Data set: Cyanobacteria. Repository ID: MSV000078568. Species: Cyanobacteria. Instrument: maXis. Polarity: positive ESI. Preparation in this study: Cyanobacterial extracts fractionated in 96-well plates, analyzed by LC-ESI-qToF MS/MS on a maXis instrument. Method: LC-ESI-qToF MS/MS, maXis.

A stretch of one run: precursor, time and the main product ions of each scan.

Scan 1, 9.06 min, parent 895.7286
173.025 8
218.921 11
226.953 22
274.176 8
319.225 9
362.938 9
423.343 9
427.897 9
478.401 8
495.024 9
495.363 100
496.367 28
497.365 9
578.873 8
798.782 8
825.552 8
832.561 8
892.548 8

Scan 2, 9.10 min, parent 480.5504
146.106 8
156.016 9
173.132 9
195.103 9
197.230 9
221.223 10
301.951 8
325.786 8
327.952 10
398.934 9
410.747 8
411.207 8
435.217 9
446.278 9
474.303 13
478.243 11
478.783 8
480.549 100

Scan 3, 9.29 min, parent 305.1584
211.132 8
227.043 8
260.882 5
262.840 6
265.087 5
287.189 6
303.093 5
303.139 5
305.159 100

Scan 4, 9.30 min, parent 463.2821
158.964 35
180.011 32
187.097 29
226.951 29
327.939 22
358.184 26
373.229 30
386.248 25
389.219 29
393.205 40
394.206 22
396.430 22
406.158 30
421.224 24
446.472 22
449.674 22
451.266 22
463.289 100

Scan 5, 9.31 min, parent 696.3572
226.953 13
288.916 9
420.881 10
424.895 12
437.322 10
452.223 9
501.251 9
515.239 9
517.255 11
524.854 10
636.335 72
637.331 24
638.419 9
664.332 38
665.330 24
666.339 11
693.465 9
696.353 100

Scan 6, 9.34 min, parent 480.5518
144.044 8
189.128 9
200.096 7
228.262 7
257.073 7
277.186 6
315.978 10
375.169 7
388.269 9
431.651 6
441.293 7
465.528 8
480.549 100

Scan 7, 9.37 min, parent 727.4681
115.077 8
131.071 9
158.964 8
198.980 9
225.157 9
252.878 9
270.972 8
288.925 8
332.190 8
332.818 8
386.237 9
495.550 8
529.794 11
601.313 9
634.307 10
659.408 9
686.448 8
727.462 100

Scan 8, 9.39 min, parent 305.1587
212.241 6
220.996 6
231.088 8
238.911 7
260.895 6
267.234 8
269.180 8
283.260 6
289.179 6
303.106 31
303.148 7
305.159 100

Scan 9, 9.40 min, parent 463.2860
106.954 33
208.997 43
227.208 31
313.208 37
333.109 42
356.285 39
371.793 34
389.212 39
391.855 32
393.231 40
395.765 35
460.287 35
460.488 41
461.283 32
461.328 36
463.291 100

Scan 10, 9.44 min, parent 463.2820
141.131 25
238.923 26
242.282 25
257.068 28
270.317 24
283.032 25
292.230 35
346.882 27
357.312 31
393.208 22
432.264 32
443.383 30
444.389 28
460.296 28
461.228 30
461.291 39
463.288 100

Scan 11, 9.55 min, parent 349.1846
140.108 7
151.101 8
208.879 10
220.868 7
237.010 7
304.269 7
318.164 12
347.250 5
347.667 6
349.183 100

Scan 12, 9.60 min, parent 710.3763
362.920 10
381.006 10
494.580 11
533.346 9
566.885 9
636.332 100
637.334 37
638.338 17
639.340 13
664.333 57
665.332 23
666.332 13
670.932 10
688.992 10
707.377 10
707.476 11
707.959 9
710.368 100

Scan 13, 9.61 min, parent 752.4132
179.104 10
226.951 14
243.933 9
265.958 11
321.119 10
325.269 10
345.215 11
484.304 11
565.395 8
607.405 10
676.262 9
682.919 9
694.345 16
709.183 12
709.379 100
710.385 54
711.381 69
712.386 41

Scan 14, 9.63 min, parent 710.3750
153.984 9
226.949 10
265.960 8
294.073 8
339.687 9
515.236 8
517.221 9
541.346 10
561.809 10
636.331 79
637.332 55
638.347 9
660.538 8
664.324 37
665.327 34
665.391 10
666.336 10
710.374 100

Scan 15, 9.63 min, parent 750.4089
147.079 6
226.949 8
239.083 6
245.059 7
291.234 7
488.786 7
524.817 7
537.167 6
569.368 6
618.734 6
653.727 7
673.796 7
681.245 6
709.377 100
710.387 38
711.379 58
712.383 16
746.845 11

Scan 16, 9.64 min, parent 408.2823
119.088 8
135.115 10
175.149 8
193.195 8
198.181 8
216.158 9
247.881 9
252.228 11
254.260 8
301.285 13
319.298 77
320.303 20
333.123 8
336.324 100
337.327 28
372.303 11
405.258 8
408.279 18

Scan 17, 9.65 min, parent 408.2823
119.091 5
121.100 8
147.114 6
156.136 8
182.151 7
193.220 5
198.198 9
207.171 5
210.187 14
235.237 6
254.252 8
301.287 10
319.300 60
320.307 32
336.325 100
337.325 20
372.302 16
408.284 17

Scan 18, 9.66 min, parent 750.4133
117.092 5
201.128 6
216.926 5
226.951 5
258.909 5
273.106 7
276.905 5
294.203 6
411.119 5
582.829 5
709.380 100
709.532 5
710.378 42
711.376 63
712.384 16
746.875 7
747.843 8
750.421 5

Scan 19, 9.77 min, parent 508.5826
190.903 3
216.141 3
230.119 3
244.126 3
247.202 3
256.265 6
259.919 4
285.307 4
298.306 4
354.946 3
392.817 4
403.880 3
427.317 3
448.271 4
492.519 3
499.871 5
506.578 4
508.580 100

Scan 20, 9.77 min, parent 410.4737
97.100 8
109.102 12
111.117 8
138.135 8
140.109 11
186.222 8
221.183 10
319.302 18
320.310 8
321.137 9
323.234 9
336.322 18
337.332 10
350.267 10
371.169 8
408.195 8
408.452 8
410.470 100

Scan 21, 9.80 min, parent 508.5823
175.144 5
184.892 6
210.115 5
233.150 4
254.143 5
256.261 6
284.289 4
306.889 10
373.226 5
380.784 4
389.703 4
412.456 4
442.398 4
499.332 4
499.862 5
505.337 4
506.572 5
508.578 100

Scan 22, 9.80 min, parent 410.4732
165.087 6
168.131 5
175.144 6
184.006 5
198.181 6
215.252 6
243.296 6
272.209 6
275.271 5
319.294 5
320.299 6
329.078 5
336.326 14
343.140 5
345.001 5
400.080 5
408.484 8
410.472 100

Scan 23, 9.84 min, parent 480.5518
155.033 2
178.114 2
199.096 2
226.950 3
228.266 2
240.902 2
261.139 2
265.970 2
301.910 2
304.207 2
310.344 2
339.148 3
353.200 1
358.064 2
425.102 2
425.763 2
478.336 2
480.550 100

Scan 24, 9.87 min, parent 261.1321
158.961 7
173.106 5
187.056 5
220.103 6
259.077 7
259.103 6
259.129 7
259.276 12
261.130 100

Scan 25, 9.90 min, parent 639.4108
158.961 9
222.958 9
243.945 8
258.195 9
272.159 8
363.929 12
372.890 9
432.937 10
514.869 9
522.421 9
522.739 8
529.812 9
569.324 8
570.331 9
620.398 10
634.872 8
637.865 9
639.405 100

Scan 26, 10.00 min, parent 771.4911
129.128 10
158.966 21
177.109 10
185.109 9
218.909 10
226.949 23
362.219 9
362.928 25
380.322 13
428.860 10
430.909 20
456.830 10
498.900 19
627.418 10
633.916 9
672.954 10
729.482 9
771.486 100

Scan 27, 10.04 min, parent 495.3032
156.108 4
158.969 4
226.951 24
245.783 4
256.295 4
271.319 3
320.171 4
360.317 3
385.220 3
413.252 4
453.802 4
462.296 5
463.786 4
477.290 4
492.546 6
493.239 4
493.301 10
495.299 100

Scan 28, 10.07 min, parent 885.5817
158.963 6
183.127 3
218.915 4
301.141 4
301.199 3
410.470 6
413.264 36
414.265 9
430.910 3
494.568 8
495.298 100
495.571 5
496.301 26
496.570 3
497.299 7
816.979 3
883.579 3
885.580 16

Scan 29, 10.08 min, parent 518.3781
90.979 17
117.964 21
204.986 17
226.950 18
249.067 47
254.146 18
305.130 66
306.137 19
312.894 18
361.191 62
362.189 45
413.274 22
417.252 26
419.262 19
451.377 100
452.378 50
473.319 80
474.324 72

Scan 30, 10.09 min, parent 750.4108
226.955 2
301.144 7
320.875 2
413.265 19
414.271 11
415.268 3
693.351 6
694.346 4
695.351 5
696.342 2
709.382 100
710.385 49
711.381 51
712.384 21
713.387 4

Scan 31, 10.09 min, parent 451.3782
158.959 5
221.926 5
257.151 6
269.037 5
289.088 5
327.172 5
405.317 4
413.265 43
413.958 5
414.282 5
419.247 4
437.436 5
448.431 5
449.353 6
451.377 100

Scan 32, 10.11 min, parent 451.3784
175.147 9
184.898 9
227.946 10
313.363 6
345.777 10
349.183 8
371.149 6
372.203 8
404.795 8
413.267 11
413.345 6
414.297 7
448.295 11
449.161 5
449.193 9
449.298 7
449.526 6
451.373 100

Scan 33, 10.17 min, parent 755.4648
158.966 5
226.958 3
523.223 3
540.943 3
566.034 3
655.323 6
656.326 3
665.828 3
694.352 3
695.347 7
696.350 7
710.383 42
711.381 100
712.382 59
712.533 3
713.384 12
714.387 7
752.406 6

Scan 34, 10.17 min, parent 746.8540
117.088 2
693.348 4
695.362 3
709.380 100
710.381 29
711.378 15

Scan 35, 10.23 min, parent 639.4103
108.081 7
215.091 6
221.173 9
226.946 6
245.077 7
283.262 8
306.073 6
312.158 6
333.951 7
336.367 7
362.921 8
365.049 6
469.301 6
566.881 7
569.309 12
570.327 10
636.432 6
639.401 100

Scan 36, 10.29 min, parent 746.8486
693.349 4
694.356 3
709.379 100
710.382 29
711.381 11
746.843 2

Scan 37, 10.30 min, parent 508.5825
123.046 2
210.115 2
226.950 3
242.291 2
256.297 4
257.265 2
258.288 2
270.311 2
284.128 2
288.932 2
291.227 2
374.881 3
437.227 2
439.150 2
441.292 3
504.500 2
506.388 2
508.580 100

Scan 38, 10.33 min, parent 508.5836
135.103 2
140.069 2
255.293 2
270.750 2
284.299 2
306.892 4
308.883 2
393.389 2
431.387 2
441.256 2
442.265 2
474.252 2
492.542 2
505.192 2
505.391 2
506.564 2
506.832 2
508.579 100

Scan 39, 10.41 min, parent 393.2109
67.078 5
158.960 8
161.188 7
184.899 7
226.948 13
226.975 4
255.179 5
276.982 5
278.783 5
325.055 5
350.987 5
359.030 5
378.351 5
393.211 100

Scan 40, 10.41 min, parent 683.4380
158.967 18
183.104 9
247.894 8
286.988 9
362.929 21
381.135 9
429.212 9
430.938 9
443.271 11
467.310 9
469.939 8
478.920 9
492.539 9
522.605 8
679.486 11
681.398 12
681.497 10
683.435 100

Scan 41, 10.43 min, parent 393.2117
158.964 10
226.958 15
325.278 8
333.241 10
352.861 9
362.194 8
393.210 100

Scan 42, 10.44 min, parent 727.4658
192.124 16
226.954 17
252.879 16
253.879 15
320.856 14
337.926 10
388.840 11
395.255 11
507.322 10
510.352 11
524.825 14
592.819 18
657.358 17
685.438 17
686.433 17
723.530 16
724.572 10
727.462 100

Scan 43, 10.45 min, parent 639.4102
131.068 9
226.954 10
232.987 10
259.112 11
265.962 15
268.943 10
283.257 13
333.278 9
335.873 11
355.224 11
442.886 9
502.970 9
507.130 8
569.321 8
570.323 9
599.956 9
637.477 9
639.410 100

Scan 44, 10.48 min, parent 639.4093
183.098 10
226.954 10
242.924 9
261.137 9
265.954 9
283.267 8
331.227 9
421.230 8
430.924 8
469.946 10
551.363 9
569.320 26
597.067 13
619.856 9
637.344 10
637.433 17
637.469 12
639.408 100

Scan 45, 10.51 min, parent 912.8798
169.105 7
226.951 28
270.232 8
294.933 9
301.157 9
476.317 8
492.545 11
494.565 100
495.568 69
496.571 10
508.563 8
573.159 7
619.265 10
639.058 9
699.954 8
716.788 9
909.559 10
911.117 8

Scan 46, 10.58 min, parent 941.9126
158.972 7
192.030 7
226.950 32
262.176 7
265.962 11
328.898 8
357.786 9
362.930 14
379.222 9
400.802 8
401.935 7
453.278 7
458.292 9
522.596 100
523.598 41
524.597 14
566.897 11
648.442 8

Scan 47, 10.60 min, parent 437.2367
158.969 7
184.887 11
194.060 8
252.877 18
291.231 6
309.158 5
315.151 5
320.864 6
322.295 7
360.329 7
369.801 5
371.159 4
391.195 7
394.196 6
434.254 7
434.330 7
435.224 6
437.237 100

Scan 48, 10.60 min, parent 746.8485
226.950 3
693.354 5
709.383 100
710.387 34
711.384 15
746.845 2

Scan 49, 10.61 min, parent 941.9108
197.978 8
226.951 17
234.179 9
253.070 8
362.928 16
404.921 8
430.912 47
466.334 8
494.560 14
500.963 8
520.585 13
520.746 8
522.596 100
523.599 48
524.605 19
539.141 8
716.812 8
770.863 17

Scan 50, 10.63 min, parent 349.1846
129.983 6
144.081 11
149.022 6
163.987 5
280.158 5
283.033 6
283.090 5
307.117 5
340.882 5
345.054 5
346.305 5
347.124 8
347.154 13
347.255 5
347.313 6
349.185 100

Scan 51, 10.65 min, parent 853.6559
74.904 9
158.967 13
226.950 20
227.951 8
265.966 11
294.935 8
306.935 9
362.924 11
376.350 9
430.953 8
438.506 58
439.251 10
439.510 14
441.297 100
454.876 9
597.419 15
664.841 8
853.646 34

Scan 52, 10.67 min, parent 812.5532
265.983 65
268.981 45
273.185 42
292.252 43
303.245 46
315.900 51
353.762 42
407.156 42
430.944 61
450.662 47
467.330 51
537.946 53
607.441 42
634.014 54
657.001 44
673.805 45
777.396 42
810.627 100

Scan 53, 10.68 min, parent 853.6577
119.108 11
163.123 11
226.970 36
227.970 10
260.182 10
281.959 10
309.873 10
358.257 11
359.920 10
362.943 14
390.306 14
438.536 100
439.539 43
441.330 58
442.377 15
585.490 21
587.491 11
645.462 11

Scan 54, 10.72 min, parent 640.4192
111.077 15
127.038 15
173.151 14
178.897 15
184.891 16
185.899 13
202.939 13
265.955 17
284.260 25
285.277 15
300.988 15
301.181 14
482.699 13
566.902 13
622.872 16
637.379 14
638.672 15
640.413 100

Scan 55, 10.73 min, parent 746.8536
226.950 3
693.350 9
709.381 100
710.384 33
711.386 14
746.846 4

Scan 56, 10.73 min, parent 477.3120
107.020 66
133.087 75
152.155 71
158.967 63
175.029 60
182.891 58
226.952 59
257.311 59
271.084 55
284.357 55
304.111 71
343.156 56
413.375 56
414.387 78
415.259 58
460.282 55
475.308 100
477.310 90

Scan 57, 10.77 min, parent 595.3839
173.081 10
184.887 10
186.888 7
226.953 8
232.095 7
281.008 8
283.266 8
294.934 7
304.934 7
362.941 13
525.287 19
525.324 9
526.286 9
567.306 8
592.360 8
592.639 8
593.340 15
595.385 100

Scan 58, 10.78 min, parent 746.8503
653.325 2
693.342 6
694.355 2
709.382 100
709.509 2
710.386 37
711.376 15
746.849 5

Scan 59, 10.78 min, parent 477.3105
196.171 39
205.041 38
221.151 40
228.272 46
256.299 61
270.322 44
287.130 49
287.845 57
307.180 36
343.127 50
410.822 48
441.291 45
461.285 40
474.245 43
474.337 76
475.115 59
475.798 57
477.314 100

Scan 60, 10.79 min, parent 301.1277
163.012 7
172.111 6
184.890 7
196.971 6
224.237 7
250.216 6
252.880 6
298.307 5
299.086 7
299.114 9
299.312 6
301.129 100

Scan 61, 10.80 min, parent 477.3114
135.021 26
184.891 31
185.886 20
209.053 27
214.256 24
242.283 27
256.301 35
256.966 24
259.166 34
306.894 22
407.244 20
414.866 23
415.266 31
437.333 25
444.307 26
474.358 26
475.312 31
477.307 100

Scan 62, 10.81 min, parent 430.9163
109.920 4
141.169 5
158.964 15
182.896 4
226.951 100
227.058 4
227.956 9
228.966 5
293.173 6
294.012 4
320.863 8
351.206 4
362.925 7
415.253 5
417.253 4
428.235 5
429.182 5
429.316 17

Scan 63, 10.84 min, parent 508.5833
142.938 3
254.283 4
256.261 5
258.278 3
263.086 3
276.160 4
287.152 3
371.162 4
381.084 3
441.296 12
442.300 5
454.456 3
464.520 3
477.256 3
484.085 3
505.332 5
506.549 6
508.580 100

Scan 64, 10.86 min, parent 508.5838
142.079 3
155.071 2
193.098 2
226.950 3
253.218 2
257.302 2
262.901 2
271.317 2
441.294 14
441.879 2
442.297 6
465.181 2
468.940 2
475.818 2
505.287 2
505.448 2
506.559 4
508.581 100

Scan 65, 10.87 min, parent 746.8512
226.954 3
325.230 2
362.935 2
498.914 2
664.406 3
709.220 2
709.379 100
710.385 43
710.612 2
711.376 17
744.405 4
746.849 21

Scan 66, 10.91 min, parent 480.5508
127.141 3
133.091 3
149.020 5
209.049 3
229.276 3
232.133 2
345.215 2
345.898 2
364.879 3
391.827 3
441.292 19
442.303 3
442.375 3
477.227 3
477.295 5
478.321 4
478.491 4
480.550 100

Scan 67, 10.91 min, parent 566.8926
90.979 20
158.962 69
226.951 100
227.958 24
265.959 22
294.939 64
346.881 19
362.926 98
430.913 22
440.220 20
497.248 20
498.902 28
520.490 21
521.585 20
524.566 19
535.844 20
563.347 21
565.365 41

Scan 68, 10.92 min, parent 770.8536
158.965 46
215.147 19
226.952 100
267.982 17
279.091 15
362.929 18
430.918 56
432.917 17
498.896 49
524.844 16
556.040 15
566.894 18
634.873 40
634.933 15
635.862 23
702.858 27
766.516 15
768.542 18

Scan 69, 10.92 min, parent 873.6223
157.105 12
158.969 10
226.951 58
265.960 15
362.926 12
431.910 9
438.500 100
439.503 38
441.298 65
442.298 14
443.340 10
454.491 12
455.313 86
456.316 22
498.911 17
566.891 12
702.848 11
869.578 13

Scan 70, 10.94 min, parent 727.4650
133.084 66
202.077 43
226.948 100
242.926 43
252.870 54
271.158 42
312.322 58
320.867 69
430.901 65
441.333 46
467.310 55
497.300 42
511.823 42
592.814 62
664.911 41
685.434 55
694.438 45
724.516 55

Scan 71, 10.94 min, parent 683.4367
135.082 5
201.958 5
226.947 9
286.180 6
286.315 6
303.151 6
305.947 6
313.192 5
372.824 5
430.901 5
491.754 5
520.578 5
613.335 11
640.978 5
681.371 7
681.443 5
681.705 5
683.429 100

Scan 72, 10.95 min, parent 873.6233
107.967 10
129.983 10
158.963 16
226.949 30
256.951 11
362.927 13
408.064 9
430.902 13
438.502 100
439.502 47
441.294 53
442.292 29
455.309 44
456.307 15
462.067 10
566.884 11
741.861 15
871.566 11

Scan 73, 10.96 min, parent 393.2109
158.963 12
184.891 5
197.976 6
201.032 5
226.949 5
251.049 5
323.158 5
335.185 4
344.793 5
345.233 5
346.780 5
347.244 5
349.186 6
351.160 5
390.232 5
391.194 4
391.279 7
393.208 100

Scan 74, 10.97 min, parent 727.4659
158.965 95
202.081 66
203.086 74
215.138 42
226.953 100
252.876 57
287.151 36
301.204 40
320.860 52
429.276 44
504.830 39
511.830 45
524.810 56
592.822 50
613.896 38
663.419 38
685.432 84
686.442 51
